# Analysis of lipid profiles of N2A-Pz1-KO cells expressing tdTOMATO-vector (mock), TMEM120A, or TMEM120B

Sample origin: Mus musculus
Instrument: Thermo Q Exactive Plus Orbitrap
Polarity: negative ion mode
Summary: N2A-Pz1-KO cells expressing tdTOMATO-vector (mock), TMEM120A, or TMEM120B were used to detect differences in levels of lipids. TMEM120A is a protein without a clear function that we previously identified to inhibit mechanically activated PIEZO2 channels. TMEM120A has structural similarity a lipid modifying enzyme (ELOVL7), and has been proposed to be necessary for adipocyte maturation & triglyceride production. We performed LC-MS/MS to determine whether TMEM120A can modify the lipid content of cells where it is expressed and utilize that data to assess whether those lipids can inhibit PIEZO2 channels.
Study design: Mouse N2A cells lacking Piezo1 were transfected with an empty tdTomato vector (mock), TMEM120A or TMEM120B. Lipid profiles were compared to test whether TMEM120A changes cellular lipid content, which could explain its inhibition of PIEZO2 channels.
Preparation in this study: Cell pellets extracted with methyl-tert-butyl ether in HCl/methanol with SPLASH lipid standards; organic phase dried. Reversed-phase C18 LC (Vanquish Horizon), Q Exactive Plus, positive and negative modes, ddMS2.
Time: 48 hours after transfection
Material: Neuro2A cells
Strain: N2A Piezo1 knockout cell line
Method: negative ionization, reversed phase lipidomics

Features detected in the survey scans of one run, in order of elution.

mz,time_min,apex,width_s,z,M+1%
411.3842,13.79,3.9e5,18,-,-
1254.0373,13.79,3.4e5,9,1,87
310.2750,13.79,2.7e5,7,-,-
803.6308,13.79,2.2e5,8,-,-
594.3796,13.79,1.9e5,7,-,-
309.2799,13.79,1.9e5,5,-,-
1628.1770,13.79,1.5e5,14,1,147
814.5429,13.79,1.3e5,9,-,-
818.0608,13.79,1.3e5,6,-,-
211.1550,13.79,1.2e5,13,-,-
326.1874,13.81,4.8e5,12,-,-
798.5287,13.81,4.7e5,11,1,45
698.2699,13.81,3.8e5,10,-,-
961.5250,13.81,3.6e5,7,-,-
1280.0526,13.81,3.3e5,7,-,-
597.4731,13.81,3.1e5,4,-,-
974.1718,13.81,2.7e5,12,2,112
698.5142,13.81,2.6e5,9,-,-
845.5720,13.81,1.9e5,12,-,-
293.1773,13.81,1.9e5,17,-,-
778.2985,13.81,1.9e5,6,-,-
847.5860,13.82,4.9e5,15,-,-
819.0594,13.82,4.3e5,12,-,-
1550.1160,13.82,4.3e5,6,1,75
379.3580,13.82,4.2e5,10,-,-
779.5451,13.82,3.0e5,10,-,-
880.6320,13.82,1.9e5,17,-,-
1588.1845,13.82,1.8e5,11,-,-
1654.2026,13.82,1.7e5,6,-,-
474.4030,13.82,1.5e5,7,-,-
623.5451,13.83,3.5e5,12,-,-
712.5302,13.83,2.2e5,11,-,-
688.5299,13.85,4.5e5,8,1,54
1510.1256,13.85,3.2e5,10,1,65
1633.2065,13.85,2.4e5,7,-,-
1281.0565,13.85,1.7e5,6,-,-
1189.7679,13.85,1.7e5,12,-,-
293.1793,13.85,1.5e5,18,-,-
1686.1892,13.85,1.2e5,11,-,-
840.6161,13.86,3.5e5,10,-,-
